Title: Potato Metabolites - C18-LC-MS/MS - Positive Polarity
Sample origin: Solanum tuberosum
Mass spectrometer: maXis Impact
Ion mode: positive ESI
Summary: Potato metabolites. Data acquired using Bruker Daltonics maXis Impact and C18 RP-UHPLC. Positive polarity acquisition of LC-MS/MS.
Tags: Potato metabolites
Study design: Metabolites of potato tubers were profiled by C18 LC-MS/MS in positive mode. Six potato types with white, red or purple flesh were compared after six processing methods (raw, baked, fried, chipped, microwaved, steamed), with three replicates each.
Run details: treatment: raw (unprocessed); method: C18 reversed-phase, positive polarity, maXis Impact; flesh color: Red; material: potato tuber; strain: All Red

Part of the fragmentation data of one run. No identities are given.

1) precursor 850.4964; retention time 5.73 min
#|m/z|Int.
1|850.4988|100

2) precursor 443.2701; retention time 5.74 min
#|m/z|Int.
1|398.3415|100
2|399.3442|32
3|400.3472|4

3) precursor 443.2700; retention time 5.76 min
#|m/z|Int.
1|398.3412|100
2|399.3439|38
3|85.0300|5
4|400.3464|4
5|129.0554|3

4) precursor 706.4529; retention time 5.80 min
#|m/z|Int.
1|706.4527|100

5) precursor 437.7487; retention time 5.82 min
#|m/z|Int.
1|398.3408|100
2|399.3430|33
3|98.0972|15
4|85.0296|9
5|437.7484|9
6|400.3473|8
7|129.0536|6
8|98.9759|4
9|111.0431|3

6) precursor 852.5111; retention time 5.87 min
#|m/z|Int.
1|852.5110|100
2|850.4952|1

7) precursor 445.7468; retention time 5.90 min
#|m/z|Int.
1|398.3395|100
2|399.3443|43
3|445.7466|27
4|400.3480|9
5|129.0543|7
6|98.0970|6
7|147.0645|4
8|98.0321|3
9|99.1014|3

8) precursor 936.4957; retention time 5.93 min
#|m/z|Int.
1|936.4949|100
2|892.4992|13
3|893.5091|8
4|894.5298|3
5|934.5283|3
6|894.4954|3
7|934.4762|3
8|762.9639|2
9|515.7780|2
10|732.4228|2
11|893.0222|2
12|283.1406|2
13|323.1692|2
14|163.0604|2
15|896.5789|2
16|145.0554|2
17|413.2770|2
18|740.2031|2

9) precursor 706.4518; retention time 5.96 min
#|m/z|Int.
1|706.4525|100
2|129.1023|20
3|704.4284|11
4|213.1669|8
5|147.0678|7
6|263.1517|7
7|593.2972|7
8|429.2249|6
9|603.3160|6
10|546.6954|5
11|169.1429|5
12|622.0150|5
13|166.0848|5
14|294.1899|5
15|367.1621|5
16|131.1190|5
17|464.5337|5
18|529.2383|5

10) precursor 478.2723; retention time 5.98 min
#|m/z|Int.
1|398.3406|100
2|399.3447|30
3|129.0548|27
4|111.0437|11
5|380.3329|9
6|255.0458|7
7|98.0966|5
8|400.3448|5
9|189.0740|4
10|426.3314|4
11|99.0467|3
12|153.0535|3
13|458.7580|3

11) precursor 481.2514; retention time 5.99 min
#|m/z|Int.
1|398.3407|100
2|399.3447|46
3|129.0560|35
4|111.0459|17
5|255.0455|13
6|481.2519|9
7|458.7479|8
8|459.2587|7
9|400.3426|7
10|98.1010|6
11|380.3341|6
12|426.3354|6
13|189.0761|6
14|381.3301|5
15|127.0433|5
16|335.1350|5
17|215.0547|5
18|87.0107|4

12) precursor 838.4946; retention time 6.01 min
#|m/z|Int.
1|838.4939|100
2|836.5031|1
3|834.3522|1

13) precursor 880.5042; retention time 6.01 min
#|m/z|Int.
1|880.5024|100
2|271.0593|14
3|852.5089|8
4|853.5063|5
5|147.0639|3
6|129.0585|3
7|272.0643|2
8|433.1115|2
9|877.3635|2
10|707.4667|2
11|726.2346|2
12|142.1211|2
13|145.0560|2
14|809.4272|2
15|854.5087|2
16|159.1153|2
17|725.2098|2
18|561.2822|2

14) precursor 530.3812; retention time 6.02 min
#|m/z|Int.
1|530.3811|100
2|203.0792|13
3|109.1027|12
4|398.3353|12
5|85.0307|10
6|448.0715|9
7|118.0884|9
8|129.0997|9
9|129.0666|9
10|95.0529|8
11|527.6450|8
12|113.0844|8
13|147.1208|8
14|489.7393|8
15|453.1702|8
16|336.1948|8
17|111.0490|8
18|287.0565|8

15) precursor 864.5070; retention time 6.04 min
#|m/z|Int.
1|864.5070|100
2|116.0716|6
3|862.4838|6
4|861.3763|3
5|157.0990|3
6|613.2310|3
7|165.1124|2
8|851.0663|2
9|583.9142|2
10|635.6837|2
11|316.1415|2
12|862.3745|2
13|600.7298|2
14|676.2352|2
15|256.1310|2
16|858.3665|2
17|242.1476|2
18|673.1364|2

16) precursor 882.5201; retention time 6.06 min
#|m/z|Int.
1|882.5214|100
2|880.5085|6
3|271.0588|1
4|273.0734|1
5|88.0455|1
6|147.0402|1
7|725.2274|1
8|681.6387|1
9|86.0937|1
10|293.0924|1
11|878.9951|1
12|851.3097|1
13|159.1167|1
14|471.1821|1
15|737.0276|1
16|880.7350|1
17|443.1646|1
18|128.9904|1

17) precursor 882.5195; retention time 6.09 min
#|m/z|Int.
1|882.5197|100
2|880.5006|5
3|271.0585|5
4|161.1457|3
5|90.0569|3
6|687.1630|3
7|271.1514|3
8|874.6443|2
9|866.5046|2
10|270.9714|2
11|287.0545|2
12|476.2715|2
13|388.1333|2
14|528.1838|2
15|622.0352|2
16|867.3561|2
17|181.1240|2
18|136.0689|2

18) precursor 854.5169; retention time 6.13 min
#|m/z|Int.
1|852.5101|100
2|854.5153|23
3|116.0703|6
4|187.1428|5
5|136.0748|5
6|851.4916|3

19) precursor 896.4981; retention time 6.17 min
#|m/z|Int.
1|896.4944|100
2|894.5151|8
3|427.2690|6
4|116.0789|5
5|147.0410|5
6|269.1270|5
7|171.1111|5
8|136.0813|5
9|284.1612|5
10|145.0299|5
11|392.1547|4
12|170.1501|4
13|885.5622|4
14|86.0992|4
15|245.0863|4
16|195.1421|4
17|271.0629|4
18|858.3552|4

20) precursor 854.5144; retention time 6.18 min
#|m/z|Int.
1|852.5077|100
2|854.5164|18
3|116.0712|6
4|136.0748|3

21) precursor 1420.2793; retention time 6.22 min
#|m/z|Int.
1|1420.2927|100
2|217.1318|23
3|1414.6198|21
4|360.1872|19
5|116.0710|16
6|1381.9421|16
7|1414.2455|16
8|84.0826|15
9|157.0929|12
10|245.1281|12
11|187.1433|11
12|92.0223|11
13|1334.2521|11
14|1381.5815|11
15|1414.9390|11
16|1382.2555|11
17|1415.2660|11
18|1372.8893|10

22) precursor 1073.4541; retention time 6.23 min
#|m/z|Int.
1|116.0707|100
2|1070.7045|75
3|1071.4772|66
4|1071.2139|65
5|187.1443|49
6|1070.9635|40
7|217.1424|38
8|215.1429|37
9|157.0960|36
10|159.0883|30
11|136.0720|30
12|1044.6777|28
13|1016.4399|27
14|199.1540|27
15|1073.4506|26
16|1071.7080|25
17|245.1301|25
18|1067.4674|24

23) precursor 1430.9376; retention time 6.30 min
#|m/z|Int.
1|1430.9398|100
2|116.0711|59
3|360.1913|49
4|187.1435|42
5|245.1279|38
6|1424.9589|29
7|136.0700|24
8|1392.2314|23
9|1393.2589|23
10|206.1136|22
11|1386.5558|21
12|1427.6589|21
13|1420.3024|21
14|1420.9532|21
15|1373.5234|20
16|1392.9026|20
17|272.1567|19
18|1422.2642|19

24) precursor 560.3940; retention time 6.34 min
#|m/z|Int.
1|560.3923|100
2|117.0663|12
3|267.1066|11
4|162.1112|10
5|279.0396|9
6|357.9956|9
7|352.0240|9
8|117.0964|9
9|151.1098|8
10|384.9978|8
11|292.1366|8
12|484.7704|8
13|558.3696|8
14|293.2067|7
15|129.1057|7
16|219.1416|7
17|247.2108|7
18|271.1153|7

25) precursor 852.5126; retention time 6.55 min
#|m/z|Int.
1|852.5103|100
2|116.0700|11
3|136.0728|10
4|850.4961|6
5|187.1411|6
6|264.1349|6
7|841.9269|4
8|102.0791|4
9|224.1025|4
10|217.1241|4
11|846.9866|4
12|175.0478|4
13|115.0875|4
14|84.0780|4
15|690.5858|3
16|245.1205|3
17|810.5945|3
18|839.3342|3

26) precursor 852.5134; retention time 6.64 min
#|m/z|Int.
1|852.5113|100
2|116.0705|10
3|136.0741|9
4|187.1398|5
5|126.1266|5
6|120.0871|5
7|174.1363|5
8|272.1739|5
9|850.4926|4
10|177.1058|4
11|842.1047|4
12|161.0195|4
13|170.0983|4
14|245.1270|4
15|293.2085|4
16|84.0453|4
17|144.0490|4
18|257.1119|3

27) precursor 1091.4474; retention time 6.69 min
#|m/z|Int.
1|116.0720|100
2|1087.6980|37
3|136.0754|34
4|120.0796|29
5|229.1530|28
6|1087.4700|24
7|1088.4718|21
8|272.1566|19
9|86.0985|18
10|177.1030|15
11|121.0866|13
12|1063.2068|13
13|1091.4495|13
14|152.1160|13
15|129.0991|12
16|176.0681|12
17|230.1675|12
18|163.0481|11

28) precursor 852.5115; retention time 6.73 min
#|m/z|Int.
1|852.5077|100
2|84.0817|7
3|217.1317|7
4|136.0722|6
5|850.4938|6
6|120.0764|6
7|101.1092|6
8|116.0690|6
9|112.0233|5
10|187.1460|5
11|137.1147|5
12|166.0949|5
13|563.3376|4
14|113.0737|4
15|119.0778|4
16|227.0442|4
17|628.6147|4
18|532.5889|4

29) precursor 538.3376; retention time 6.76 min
#|m/z|Int.
1|338.2308|100
2|538.3365|30
3|339.2332|23
4|435.2556|17
5|175.1216|11
6|381.8987|11
7|84.1054|11
8|306.0556|11
9|241.1491|11
10|262.0098|10
11|244.8126|10
12|219.0358|10
13|199.0726|9
14|262.1611|9
15|311.0816|9
16|474.1042|9
17|319.0897|9
18|123.1118|8

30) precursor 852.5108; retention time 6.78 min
#|m/z|Int.
1|852.5079|100
2|116.0707|8
3|124.0806|7
4|263.1530|7
5|771.3149|7
6|794.9120|7
7|420.1989|6
8|136.0770|6
9|454.0848|6
10|120.0791|6
11|821.1478|6
12|144.1144|5
13|200.1402|5
14|356.1323|5
15|430.8286|5
16|214.1200|5
17|731.9603|5
18|171.0410|4

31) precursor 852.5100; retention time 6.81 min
#|m/z|Int.
1|852.5114|100
2|116.0720|18
3|152.1455|12
4|136.0762|11
5|187.1439|9
6|120.0836|8
7|220.0729|7
8|245.1208|6
9|115.0415|6
10|362.1991|6
11|824.7813|6
12|123.1256|6
13|129.1050|5
14|316.0815|5
15|580.2397|5
16|91.0578|5
17|849.4836|5
18|555.3182|5

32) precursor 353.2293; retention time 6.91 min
#|m/z|Int.
1|353.2303|100
2|241.0874|15
3|247.0889|14
4|145.0287|13
5|101.0232|12
6|149.9924|11
7|166.1333|9
8|334.1923|9
9|163.0374|9
10|269.0567|9
11|290.0774|8
12|351.1740|8
13|193.0176|7
14|229.0709|7
15|248.0869|7
16|167.0135|7
17|183.0665|7
18|201.0074|7

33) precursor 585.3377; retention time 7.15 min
#|m/z|Int.
1|216.1227|100
2|371.2188|21
3|585.3406|19
4|217.1262|16
5|123.1169|14
6|102.0953|13
7|372.2211|12
8|115.0375|11
9|159.0649|11
10|203.1118|8
11|176.0915|8
12|558.0114|8
13|202.1070|7
14|247.0047|5
15|128.1106|5
16|99.0503|5
17|88.0418|5
18|242.1401|5

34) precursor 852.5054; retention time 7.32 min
#|m/z|Int.
1|852.5081|100
2|116.0716|17
3|130.0895|11
4|84.0452|10
5|817.5502|10
6|299.1381|9
7|765.9341|9
8|847.5833|9
9|850.4777|9
10|120.0808|8
11|285.1273|8
12|511.5776|8
13|596.9634|8
14|727.9308|8
15|680.0613|8
16|231.1279|8
17|600.7344|8
18|780.4972|8

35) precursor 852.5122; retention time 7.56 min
#|m/z|Int.
1|852.5099|100
2|154.1212|11
3|84.0580|11
4|84.0817|11
5|115.0891|10
6|220.0315|10
7|392.8638|10
8|253.0408|10
9|460.9231|10
10|537.8049|10
11|143.1166|9
12|340.2350|9
13|393.1318|9
14|535.9437|9
15|157.1025|9
16|319.0399|9
17|228.9686|9
18|230.0047|9

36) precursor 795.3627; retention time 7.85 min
#|m/z|Int.
1|409.1713|100
2|410.1705|19
3|411.1732|12
4|130.9663|10
5|385.1304|9
6|384.2179|8
7|556.8248|7
8|498.8273|7
9|403.7963|7
10|517.8975|7
11|116.0702|7
12|309.9847|7
13|407.1458|6
14|423.1410|6
15|176.0278|6
16|733.4882|6
17|137.0517|6
18|363.8922|6

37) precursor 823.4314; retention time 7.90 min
#|m/z|Int.
1|337.2712|100
2|127.0416|50
3|145.0492|48
4|183.0667|40
5|823.4413|39
6|91.0411|39
7|481.3167|38
8|163.0594|37
9|263.2384|36
10|338.2740|35
11|339.2802|27
12|201.0766|25
13|463.3109|23
14|499.3263|21
15|245.2249|20
16|264.2352|20
17|379.2809|17
18|164.1581|16

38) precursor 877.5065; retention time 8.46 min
#|m/z|Int.
1|877.5081|100
2|130.9982|4
3|558.7644|4
4|835.3902|3
5|721.2513|3
6|749.1065|3
7|131.0893|3
8|628.7940|3
9|288.9880|3
10|133.9642|3
11|256.8697|3
12|436.9372|3
13|234.9188|3
14|753.8813|3
15|228.1299|3
16|172.9628|3
17|275.8932|3
18|638.9662|3

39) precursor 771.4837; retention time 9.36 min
#|m/z|Int.
1|771.4852|100
2|691.2606|11
3|148.0918|8
4|769.5099|8
5|169.0109|7
6|203.0479|7
7|388.9798|7
8|692.8978|7
9|545.5703|7
10|677.2747|6
11|392.1982|6
12|590.7421|6
13|666.6263|6
14|427.5043|6
15|476.1977|6
16|175.0295|6
17|331.1533|6
18|512.9053|6

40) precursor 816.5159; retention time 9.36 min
#|m/z|Int.
1|816.5150|100
2|168.9876|13
3|97.0424|12
4|372.9026|11
5|534.2375|11
6|526.8320|11
7|137.0844|10
8|186.1273|10
9|293.1367|10
10|301.1982|9
11|334.9707|9
12|541.0377|9
13|557.9705|9
14|251.1089|9
15|95.0625|9
16|441.2579|9
17|478.8003|9
18|372.7913|8

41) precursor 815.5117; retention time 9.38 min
#|m/z|Int.
1|815.5123|100
2|133.0855|7
3|89.0652|6
4|162.0835|5
5|195.0978|5
6|541.7919|5
7|562.5027|5
8|247.2095|4
9|741.8268|4
10|303.1476|4
11|492.0475|4
12|800.4883|4
13|294.8994|4
14|629.2581|4
15|274.1082|4
16|378.1274|4
17|292.2399|3
18|204.0862|3

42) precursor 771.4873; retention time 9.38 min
#|m/z|Int.
1|771.4857|100
2|767.5422|5
3|87.0464|5
4|768.5231|4
5|356.0047|4
6|291.2267|4
7|418.2759|4
8|265.1314|3
9|290.2604|3
10|273.2214|3
11|251.1184|3
12|335.1054|3
13|542.9774|3
14|699.3979|3
15|636.6415|3
16|213.1377|3
17|366.8075|3
18|489.7963|3

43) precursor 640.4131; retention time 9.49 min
#|m/z|Int.
1|640.4098|100
2|554.3456|6
3|308.1950|6
4|261.1158|5
5|407.8459|5
6|245.0210|5
7|376.9218|5
8|156.0749|5
9|162.0791|5
10|199.0922|5
11|139.0679|4
12|291.2366|4
13|375.0365|4
14|572.1208|4
15|164.0842|4
16|185.0746|4
17|147.1182|4
18|204.0889|4

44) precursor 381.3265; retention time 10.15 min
#|m/z|Int.
1|381.3276|100
2|129.0480|48
3|145.0423|22
4|111.0378|14
5|174.0181|13
6|170.9706|13
7|363.3205|12
8|166.0973|12
9|115.9588|11
10|123.0108|11
11|95.0060|10
12|370.7859|10
13|130.0470|10
14|146.0360|10
15|344.9197|10
16|347.2808|10
17|113.0192|10
18|310.0652|10

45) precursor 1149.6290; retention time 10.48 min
#|m/z|Int.
1|552.4957|100
2|553.4995|47
3|162.0749|28
4|554.5011|17
5|1149.6346|15
6|598.1357|15
7|261.0332|14
8|250.9732|12
9|126.0528|12
10|185.0302|11
11|596.3998|11
12|281.2692|11
13|1146.2466|11
14|299.2755|10
15|162.1112|10
16|164.0791|10
17|164.9181|10
18|298.2706|10

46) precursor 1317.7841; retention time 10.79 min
#|m/z|Int.
1|678.6392|100
2|679.6400|44
3|138.0573|32
4|680.6559|25
5|280.2714|15
6|261.0357|15
7|921.4028|14
8|1055.4965|14
9|666.6318|13
10|186.0724|12
11|683.3221|12
12|204.0835|12
13|676.4940|12
14|298.2792|11
15|672.7859|10
16|1007.4020|10
17|1157.8492|10
18|324.1247|10

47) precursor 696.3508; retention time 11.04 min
#|m/z|Int.
1|659.2943|100
2|581.2482|51
3|637.3112|42
4|582.2519|17
5|638.3159|17
6|525.1832|13
7|393.0885|11
8|526.1886|10
9|337.0276|7
10|639.3173|5
11|583.2451|3

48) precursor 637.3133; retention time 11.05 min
#|m/z|Int.
1|581.2496|100
2|525.1853|39
3|337.0275|39
4|393.0899|38
5|582.2527|29
6|637.3127|29
7|526.1895|10
8|147.1182|9
9|469.1215|7
10|583.2545|7
11|394.0925|6
12|239.0484|6
13|338.0305|5

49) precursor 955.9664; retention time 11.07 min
#|m/z|Int.
1|637.3126|100
2|581.2483|70
3|638.3141|37
4|582.2512|22
5|525.1845|17
6|393.0887|10
7|639.3186|9
8|583.2544|6

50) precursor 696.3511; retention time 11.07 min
#|m/z|Int.
1|659.2922|100
2|581.2473|55
3|637.3111|36
4|582.2505|20
5|638.3179|14
6|525.1862|13
7|393.0895|11
8|337.0265|6
9|147.1193|6
10|526.1867|5
11|660.3088|5
12|239.0494|4
13|639.3167|4
14|583.2577|4
15|582.3649|3
16|295.1135|3

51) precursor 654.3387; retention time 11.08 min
#|m/z|Int.
1|581.2472|100
2|637.3129|67
3|638.3159|32
4|582.2518|30
5|525.1848|27
6|393.0906|22
7|337.0268|16
8|526.1909|10
9|583.2549|7
10|469.1238|6
11|338.0309|6
12|639.3158|4
13|147.1198|4
14|239.0525|4
15|470.1260|4
16|527.2057|4
17|138.0561|4
18|240.0692|3

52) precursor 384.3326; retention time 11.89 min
#|m/z|Int.
1|384.3329|100
2|202.9762|16
3|382.3406|16
4|326.3365|12
5|132.0434|11
6|134.0277|10
7|242.0788|10
8|365.3274|10
9|313.1959|9
10|162.9037|9
11|249.8558|9
12|282.8283|9
13|205.1121|8
14|312.0463|8
15|203.0612|8
16|219.1792|8
17|283.8123|8
18|135.0817|7

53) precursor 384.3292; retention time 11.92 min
#|m/z|Int.
1|384.3301|100
2|364.3230|10
3|382.3292|9
4|156.0708|9
5|247.2433|8
6|130.0607|8
7|132.0455|8
8|221.0100|8
9|102.0395|7
10|181.1088|7
11|204.0474|7
12|351.2913|6
13|197.0896|6
14|170.0343|6
15|180.0588|6
16|197.0086|6
17|201.8889|6
18|160.9572|6

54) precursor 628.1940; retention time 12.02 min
#|m/z|Int.
1|355.0693|100
2|356.0709|66
3|285.0102|61
4|223.0639|59
5|299.0626|55
6|371.0947|40
7|300.0630|37
8|149.0459|33
9|225.0439|31
10|281.0502|30
11|266.9988|29
12|357.0719|23
13|359.0270|21
14|301.0533|20
15|282.0498|19
16|207.0320|18
17|360.0256|16
18|283.0445|14

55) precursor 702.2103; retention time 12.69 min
#|m/z|Int.
1|355.0680|100
2|285.0087|43
3|281.0490|40
4|223.0616|39
5|299.0620|38
6|356.0720|27
7|286.0164|27
8|341.0201|26
9|359.0273|26
10|429.0849|23
11|225.0516|22
12|207.0298|16
13|371.1028|16
14|268.9853|16
15|342.0265|16
16|147.0628|15
17|86.0974|15
18|373.0678|14

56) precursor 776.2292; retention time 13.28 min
#|m/z|Int.
1|355.0690|100
2|359.0277|73
3|299.0603|52
4|357.0752|37
5|223.0648|35
6|281.0486|34
7|356.0706|33
8|371.1024|28
9|429.0864|25
10|285.0106|24
11|283.0486|24
12|267.9958|21
13|360.0235|21
14|225.0372|20
15|207.0235|20
16|430.0855|17
17|341.0122|17
18|209.0154|16

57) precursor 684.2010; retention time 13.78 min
#|m/z|Int.
1|359.0302|100
2|429.0907|55
3|360.0273|40
4|239.0928|39
5|341.0182|38
6|149.0437|31
7|356.0684|30
8|221.0855|29
9|207.0340|23
10|431.0855|23
11|342.0149|21
12|343.0093|21
13|167.0550|18
14|225.0456|15
15|361.0244|15
16|267.0009|14
17|295.1072|13
18|227.0248|13

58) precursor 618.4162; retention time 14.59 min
#|m/z|Int.
1|477.9862|100
2|540.0009|90
3|415.9672|54
4|558.0173|43
5|104.0697|38
6|373.9647|38
7|329.9659|37
8|309.9588|36
9|478.9994|36
10|366.1264|35
11|429.9790|35
12|291.2256|34
13|270.9818|33
14|402.9662|33
15|167.9348|32
16|236.9947|32
17|475.9893|32
18|207.9792|32

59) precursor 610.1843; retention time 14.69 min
#|m/z|Int.
1|355.0710|100
2|285.0121|46
3|239.0952|33
4|267.0004|25
5|299.0615|24
6|400.9796|24
7|356.0726|23
8|223.0781|20
9|221.0843|20
10|344.9775|20
11|286.0131|18
12|147.0659|17
13|357.0712|15
14|401.9979|13
15|415.0385|13
16|281.0513|12
17|300.0656|12
18|419.0003|11
